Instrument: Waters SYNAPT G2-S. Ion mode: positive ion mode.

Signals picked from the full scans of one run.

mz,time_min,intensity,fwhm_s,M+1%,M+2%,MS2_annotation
437.105,3.55,4.2e3,20,-,-,
221.080,3.55,3.7e3,16,-,-,
407.129,3.55,3.0e3,16,-,-,
295.187,3.55,2.7e3,20,-,-,
115.055,3.61,2.5e4,16,-,-,
358.222,3.61,5.9e3,28,-,-,
267.121,3.61,5.3e3,28,-,-,
379.099,3.61,4.1e3,16,-,-,
359.131,3.61,3.0e3,21,-,-,
295.151,3.69,2.6e3,28,19,-,
130.066,3.74,2.1e4,13,-,-,
383.130,3.74,9.5e3,16,19,-,
342.227,3.74,6.7e3,21,-,-,
131.050,3.82,9.6e4,12,-,-,
103.055,3.82,5.6e4,12,-,-,
483.146,3.82,1.5e4,25,24,-,
118.066,3.82,4.8e3,15,-,-,
313.161,3.82,4.6e3,28,-,-,
425.142,3.82,4.4e3,28,-,-,
113.987,3.82,3.3e3,52,-,-,
269.135,3.82,2.3e3,20,-,-,
497.124,3.82,2.2e3,15,-,-,
425.177,3.88,4.4e3,12,-,-,
481.131,3.88,3.8e3,20,-,-,
191.143,3.88,2.9e3,20,-,-,
185.115,3.94,8.0e3,15,-,-,
369.151,4.02,3.1e4,16,17,-,
311.146,4.02,5.7e3,16,-,-,
160.991,4.02,3.5e3,23,-,-,
391.133,4.02,2.8e3,16,-,-,
274.201,4.08,1.6e4,25,-,-,
451.193,4.08,3.8e3,16,-,-,
265.105,4.08,2.9e3,35,-,-,
133.065,4.08,2.9e3,23,-,-,
227.059,4.15,2.1e4,16,-,-,
328.211,4.15,1.1e4,16,-,-,
509.162,4.15,9.9e3,25,-,-,
161.060,4.15,7.0e3,16,-,-,
431.132,4.15,6.7e3,28,-,-,
139.007,4.15,6.1e3,23,-,-,
209.049,4.15,5.6e3,21,-,-,
197.081,4.15,4.3e3,25,-,-,
473.198,4.15,2.5e3,21,-,-,
283.102,4.15,2.2e3,23,-,-,
369.151,4.29,5.3e5,12,15,-,C16H26NaO8+
311.148,4.29,2.9e4,15,19,-,
391.132,4.29,1.7e4,12,20,-,
193.062,4.29,1.5e4,20,-,-,
385.121,4.29,1.4e4,20,-,-,
400.081,4.29,1.2e4,23,-,-,
135.117,4.29,1.0e4,15,-,-,
193.120,4.29,7.9e3,15,-,-,
107.086,4.29,7.0e3,15,-,-,
247.133,4.29,5.0e3,20,-,-,
275.127,4.29,3.8e3,15,-,-,
172.976,4.29,3.4e3,15,-,-,
429.172,4.35,5.0e4,15,-,-,
130.051,4.35,7.8e3,20,-,-,
125.096,4.35,6.6e3,16,-,-,
254.140,4.35,6.2e3,25,-,-,
315.128,4.35,6.0e3,12,-,-,
267.120,4.35,5.1e3,20,-,-,
445.140,4.35,5.0e3,25,28,-,
147.077,4.35,4.0e3,16,-,-,
129.067,4.35,3.6e3,20,-,-,
451.154,4.35,2.8e3,23,-,-,
460.103,4.35,2.6e3,20,-,-,
149.133,4.35,2.3e3,20,-,-,
265.122,4.35,2.3e3,12,-,-,
409.183,4.41,3.5e4,15,21,-,
286.201,4.41,8.2e3,12,-,-,
233.152,4.41,8.2e3,15,-,-,
211.169,4.41,7.9e3,15,-,-,
193.159,4.41,3.8e3,20,-,-,
253.142,4.41,3.4e3,28,-,-,
223.073,4.41,3.3e3,25,-,-,
440.112,4.41,2.9e3,15,-,-,
175.149,4.41,2.8e3,23,-,-,
369.151,4.54,2.4e5,16,15,-,
269.136,4.54,1.9e4,13,-,-,
391.133,4.54,1.3e4,21,-,-,
311.148,4.54,9.5e3,16,-,-,
293.138,4.54,6.7e3,12,16,-,
193.121,4.54,6.3e3,16,-,-,
400.081,4.54,5.2e3,25,-,-,
265.143,4.54,4.4e3,21,-,-,
147.117,4.54,3.0e3,13,-,-,
310.086,4.54,2.4e3,21,-,-,
222.113,4.68,5.6e5,12,11,-,C12H16NO3+
244.094,4.68,7.0e4,12,-,-,
149.024,4.68,4.1e4,12,-,-,
285.184,4.68,7.3e3,31,-,-,
411.162,4.68,3.7e3,20,22,-,
291.120,4.68,3.5e3,20,-,-,
167.035,4.68,2.4e3,12,-,-,
409.182,4.76,1.7e4,12,-,-,
233.151,4.76,7.4e3,12,-,-,
425.178,4.76,3.1e3,15,-,-,
431.165,4.76,2.5e3,23,-,-,
249.073,4.82,1.2e4,20,-,-,
190.933,4.82,4.9e3,96,-,-,
195.912,4.82,4.6e3,101,-,-,
167.071,4.82,4.1e3,20,-,-,
121.065,4.82,4.0e3,15,-,-,
379.099,4.87,8.0e3,28,-,-,
268.910,4.87,3.8e3,56,-,-,
452.191,4.87,2.4e3,15,-,-,
303.086,4.95,4.7e3,25,-,-,
286.201,5.01,5.4e5,12,-,-,
267.120,5.01,2.7e4,16,13,-,
449.177,5.01,1.1e4,16,-,-,
249.110,5.01,3.7e3,16,-,-,
209.116,5.01,2.4e3,23,-,-,
297.167,5.09,6.6e3,28,-,-,
181.086,5.09,4.1e3,24,-,-,
407.166,5.15,5.8e3,16,-,-,
394.034,5.23,2.2e4,12,-,-,
274.022,5.23,2.0e4,12,-,-,
276.021,5.23,1.8e4,12,-,-,
137.060,5.23,4.4e3,12,-,-,
231.101,5.23,2.6e3,15,-,-,
245.013,5.23,2.4e3,15,-,-,
363.105,5.28,4.1e5,12,-,-,
199.022,5.28,3.2e4,12,-,-,
497.141,5.28,1.5e4,15,25,-,
165.091,5.28,7.0e3,12,-,-,
281.117,5.28,5.8e3,15,-,-,
305.101,5.28,5.0e3,15,-,-,
133.065,5.28,4.7e3,16,-,-,
304.038,5.28,4.5e3,20,-,-,
299.128,5.28,3.6e3,20,-,-,
321.110,5.28,2.9e3,15,-,-,
269.081,5.28,2.4e3,12,-,-,
463.157,5.34,9.7e4,15,21,4,C21H28NaO10+
151.076,5.34,2.1e4,23,-,-,C9H11O2+
240.065,5.34,8.7e3,31,-,-,
247.133,5.34,8.2e3,25,-,-,
265.142,5.34,4.9e3,20,-,-,
137.988,5.42,4.1e3,214,-,-,
113.964,5.42,3.5e3,217,-,-,
223.094,5.42,3.0e3,16,-,-,
217.084,5.48,3.4e3,28,-,-,
163.076,5.48,2.8e3,28,-,-,
286.201,5.56,1.4e4,20,-,-,
407.166,5.56,5.0e3,16,-,-,
371.167,5.61,1.1e4,16,-,-,
209.055,5.69,9.0e3,20,-,-,
425.141,5.75,1.3e4,12,24,-,
249.111,5.75,3.7e3,16,-,-,
269.136,5.75,2.6e3,25,-,-,
267.121,5.81,1.1e4,28,-,-,
454.207,5.81,7.5e3,25,-,-,
369.151,5.81,4.9e3,20,-,-,
363.106,5.81,3.7e3,28,-,-,
565.260,5.89,3.7e4,32,29,7,C27H42NaO11+
288.217,5.89,2.3e4,25,-,-,
313.215,5.89,9.8e3,20,-,-,
298.201,5.89,8.2e3,17,-,-,
332.230,5.89,7.1e3,32,-,-,
349.237,5.89,6.7e3,32,-,-,
463.156,5.89,5.9e3,17,-,-,
199.148,5.89,2.5e3,33,-,-,
229.143,5.89,2.3e3,45,-,-,
411.162,5.95,3.5e4,17,19,-,
330.227,5.95,2.0e4,13,-,-,
411.198,5.95,1.2e4,28,-,-,
469.203,5.95,9.3e3,21,-,-,
235.131,5.95,6.4e3,17,-,-,
235.168,5.95,4.0e3,33,-,-,
159.117,5.95,2.7e3,57,-,-,
295.205,5.95,2.5e3,32,-,-,
177.127,5.95,2.5e3,17,-,-,
433.146,5.95,2.2e3,37,-,-,
413.214,6.03,9.2e4,17,-,-,
435.197,6.03,4.2e4,17,20,-,
253.143,6.03,1.3e4,17,-,-,
237.183,6.03,1.2e4,17,-,-,
314.222,6.03,1.2e4,24,-,-,
199.022,6.03,1.1e4,13,-,-,
455.223,6.03,9.9e3,25,-,-,
275.125,6.03,8.6e3,21,-,-,
201.164,6.03,8.5e3,17,-,-,
400.268,6.03,6.3e3,20,-,-,
123.118,6.03,6.2e3,17,-,-,
219.174,6.03,5.5e3,20,-,-,
177.164,6.03,2.8e3,20,-,-,
431.187,6.03,2.8e3,32,-,-,
109.102,6.03,2.7e3,20,-,-,
310.201,6.09,3.6e5,17,16,-,C17H28NO4+
229.086,6.09,1.1e5,25,-,-,
412.283,6.09,1.5e4,29,-,-,
251.127,6.09,1.0e4,17,16,-,
455.187,6.09,5.7e3,17,-,-,
385.146,6.09,5.4e3,17,-,-,
273.110,6.09,5.0e3,17,-,-,
332.184,6.09,4.5e3,12,-,-,
204.087,6.09,3.6e3,29,-,-,
138.055,6.09,2.8e3,12,-,-,
121.102,6.09,2.2e3,32,-,-,
300.217,6.17,3.2e5,12,15,-,
331.227,6.17,1.7e4,15,-,-,
241.143,6.17,1.3e4,12,-,-,
161.060,6.17,9.3e3,20,-,-,
133.065,6.17,5.7e3,15,-,-,
282.111,6.17,5.7e3,20,-,-,
263.126,6.17,5.3e3,20,-,-,
507.255,6.17,5.1e3,29,22,-,
322.199,6.17,4.4e3,15,-,-,
105.070,6.17,3.3e3,29,-,-,
139.112,6.17,3.3e3,24,-,-,
525.268,6.17,3.1e3,24,-,-,
489.247,6.17,2.8e3,32,-,-,
145.065,6.17,2.7e3,20,-,-,
347.222,6.17,2.2e3,32,-,-,
457.203,6.23,8.3e4,12,20,-,
223.169,6.23,7.3e3,12,-,-,
151.112,6.23,5.8e3,29,-,-,
593.329,6.23,5.8e3,32,-,-,
371.203,6.23,4.5e3,17,-,-,
433.182,6.23,4.3e3,20,22,-,
358.259,6.23,3.8e3,20,23,-,
479.186,6.23,3.6e3,25,-,-,
205.159,6.23,3.2e3,12,-,-,
161.097,6.23,3.1e3,20,-,-,
351.141,6.23,3.0e3,12,-,-,
399.199,6.23,2.6e3,20,-,-,
187.148,6.23,2.3e3,20,-,-,
411.162,6.28,1.3e4,17,24,-,
297.168,6.28,8.2e3,15,-,-,
333.243,6.28,5.8e3,25,-,-,
133.102,6.28,4.9e3,25,-,-,
281.172,6.28,4.4e3,24,-,-,
217.032,6.28,4.0e3,15,-,-,
563.244,6.28,3.5e3,24,-,-,
477.172,6.28,3.1e3,32,-,-,
360.273,6.28,3.0e3,29,-,-,
281.136,6.28,2.7e3,20,-,-,
367.136,6.37,1.9e4,17,18,-,
505.239,6.37,1.3e4,20,-,-,
271.206,6.37,1.2e4,17,-,-,
253.195,6.37,1.1e4,17,-,-,
233.117,6.37,9.4e3,17,-,-,
323.183,6.37,5.4e3,17,-,-,
137.060,6.37,5.1e3,17,-,-,
235.131,6.37,4.3e3,17,-,-,
398.254,6.37,3.9e3,15,-,-,
189.091,6.37,2.7e3,17,-,-,
191.106,6.37,2.5e3,37,-,-,
165.091,6.42,2.3e3,20,-,-,
349.199,6.42,2.2e3,12,-,-,
354.227,6.42,2.2e3,22,-,-,
302.233,6.50,9.7e5,13,15,-,
287.200,6.50,5.0e4,22,-,-,C19H27O2+
356.243,6.50,4.5e4,20,22,-,
549.266,6.50,2.5e4,29,28,-,
413.178,6.50,1.4e4,17,23,-,
344.243,6.50,1.2e4,17,-,-,
265.141,6.50,1.1e4,24,-,-,
435.198,6.50,9.4e3,22,-,-,
372.273,6.50,6.8e3,25,-,-,
509.272,6.50,6.1e3,29,-,-,
453.208,6.50,5.9e3,29,-,-,
269.190,6.50,5.1e3,37,-,-,
353.157,6.50,3.7e3,20,-,-,
201.164,6.50,3.6e3,25,-,-,
427.193,6.50,2.4e3,32,-,-,
305.173,6.50,2.3e3,22,-,-,
319.151,6.50,2.1e3,29,-,-,
529.261,6.56,1.6e4,17,27,-,
135.118,6.56,9.6e3,20,-,-,
449.178,6.56,6.0e3,17,-,-,
453.172,6.56,5.7e3,17,-,-,
291.120,6.56,3.3e3,37,-,-,
425.178,6.56,2.7e3,13,-,-,
535.249,6.56,2.7e3,29,31,-,
277.216,6.56,2.5e3,17,-,-,
177.091,6.56,2.5e3,29,-,-,
107.086,6.56,2.2e3,52,-,-,
451.193,6.64,1.3e4,15,8,-,
448.305,6.64,1.1e4,24,29,-,
624.335,6.64,7.1e3,25,-,-,
589.296,6.64,5.5e3,20,-,-,
465.173,6.64,5.2e3,15,-,-,
163.076,6.64,3.9e3,20,-,-,
314.233,6.70,4.0e5,17,16,-,
430.294,6.70,3.4e4,17,30,-,
459.219,6.70,1.9e4,20,-,-,
255.159,6.70,1.4e4,12,-,-,
204.087,6.70,1.0e4,25,-,-,
355.263,6.70,9.0e3,17,25,-,
338.232,6.70,8.0e3,12,-,-,
277.141,6.70,5.2e3,25,-,-,
295.151,6.70,3.9e3,20,-,-,
326.233,6.70,3.8e3,12,-,-,
437.177,6.70,2.6e3,33,-,-,
163.112,6.70,2.3e3,25,-,-,
573.193,6.76,1.2e4,24,-,-,
439.193,6.76,1.2e4,29,-,-,
428.278,6.76,8.5e3,24,-,-,
213.146,6.76,6.6e3,12,-,-,
486.280,6.76,4.7e3,20,-,-,
140.069,6.76,2.3e3,270,-,-,
481.205,6.76,2.2e3,49,-,-,
358.259,6.84,4.2e5,12,-,-,
412.284,6.84,1.3e5,13,27,-,
470.287,6.84,5.8e4,13,-,-,
337.252,6.84,1.7e4,17,-,-,
321.167,6.84,9.6e3,12,-,-,
353.193,6.84,9.2e3,20,-,-,
357.278,6.84,8.6e3,25,-,-,
219.175,6.84,8.6e3,20,-,-,
253.141,6.84,8.3e3,20,-,-,
591.315,6.84,7.7e3,17,-,-,
355.172,6.84,5.8e3,20,-,-,
319.242,6.84,5.4e3,20,-,-,
391.135,6.84,4.9e3,24,-,-,
384.274,6.84,4.1e3,17,-,-,
237.148,6.84,2.9e3,29,-,-,
401.177,6.84,2.3e3,12,-,-,
147.117,6.84,2.3e3,37,-,-,
257.226,6.90,2.2e4,17,-,-,
648.332,6.90,1.1e4,35,-,-,
441.208,6.90,1.0e4,21,25,-,
453.172,6.90,6.8e3,13,-,-,
485.234,6.90,6.1e3,12,-,-,
317.249,6.90,4.0e3,33,-,-,
521.271,6.90,3.3e3,25,-,-,
465.208,6.90,3.0e3,25,-,-,
161.133,6.90,2.8e3,20,-,-,
299.199,6.90,2.5e3,32,-,-,
179.143,6.90,2.2e3,24,-,-,
328.248,6.98,3.3e5,12,16,-,
209.117,6.98,6.0e4,13,-,-,
369.151,6.98,1.8e4,12,-,-,
415.193,6.98,1.3e4,21,-,-,
261.110,6.98,1.0e4,17,-,-,
233.190,6.98,6.9e3,17,-,-,
291.156,6.98,3.8e3,20,-,-,
533.234,6.98,2.2e3,17,-,-,
467.151,7.04,7.6e4,13,-,-,
489.245,7.04,3.3e4,20,-,-,
454.292,7.04,2.2e4,25,-,-,
255.210,7.04,2.1e4,17,-,-,
340.248,7.04,1.8e4,13,-,-,
251.128,7.04,1.1e4,13,-,-,
437.214,7.04,1.1e4,17,21,-,
273.221,7.04,6.4e3,25,-,-,
479.224,7.04,2.3e3,28,-,-,
384.274,7.12,5.6e3,15,-,-,
379.245,7.12,4.4e3,12,-,-,
414.300,7.18,1.4e5,17,27,-,
472.302,7.18,6.5e4,33,-,-,
339.268,7.18,7.0e3,20,-,-,
430.294,7.24,7.4e4,20,-,-,
355.263,7.24,7.2e4,20,-,-,
234.625,7.24,3.7e4,28,-,-,
342.264,7.24,1.2e4,15,-,-,
513.266,7.24,9.7e3,12,-,-,
443.225,7.24,3.6e3,15,-,-,
145.102,7.24,3.5e3,15,-,-,
128.063,7.24,2.4e3,12,-,-,
199.149,7.24,2.4e3,33,-,-,
279.232,7.24,2.3e3,23,-,-,
117.071,7.32,2.6e3,25,-,-,
591.312,7.37,4.7e3,16,-,-,
419.203,7.45,4.7e3,21,28,-,
519.255,7.45,2.8e3,16,-,-,
203.179,7.45,2.3e3,16,-,-,
416.315,7.51,4.2e4,16,29,-,
350.254,7.78,2.5e3,33,27,-,
316.321,7.84,1.7e4,16,-,-,
285.204,7.97,7.4e3,20,-,-,
307.187,8.11,5.2e3,20,-,-,
359.240,8.17,4.2e4,12,-,-,
375.215,8.17,2.2e3,12,-,-,
395.240,8.24,3.9e3,31,-,-,
332.331,8.30,4.9e3,23,-,-,
286.310,8.30,2.4e3,20,-,-,
139.988,8.44,4.1e3,165,-,-,
365.136,8.63,3.0e4,15,21,-,
381.110,8.63,3.4e3,15,-,-,
335.219,8.63,2.9e3,15,-,-,
335.125,8.71,9.5e4,13,-,-,
351.099,8.71,3.2e4,13,-,-,
313.234,8.71,9.4e3,16,-,-,
269.208,8.71,5.0e3,23,-,-,
301.140,8.85,2.7e4,13,-,-,
507.298,8.90,2.6e3,16,-,-,
283.224,9.04,1.2e4,16,-,-,
639.405,9.04,1.1e4,16,-,-,
327.251,9.04,5.7e3,20,-,-,
228.232,9.04,3.7e3,16,-,-,
634.451,9.04,3.5e3,15,-,-,
331.224,9.10,1.3e4,32,-,-,
375.250,9.10,1.0e4,15,-,-,
463.301,9.10,1.0e4,15,29,-,
419.276,9.10,9.3e3,15,-,-,
507.328,9.10,7.3e3,15,-,-,
350.266,9.18,7.7e3,13,-,-,
363.250,9.18,4.0e3,17,-,-,
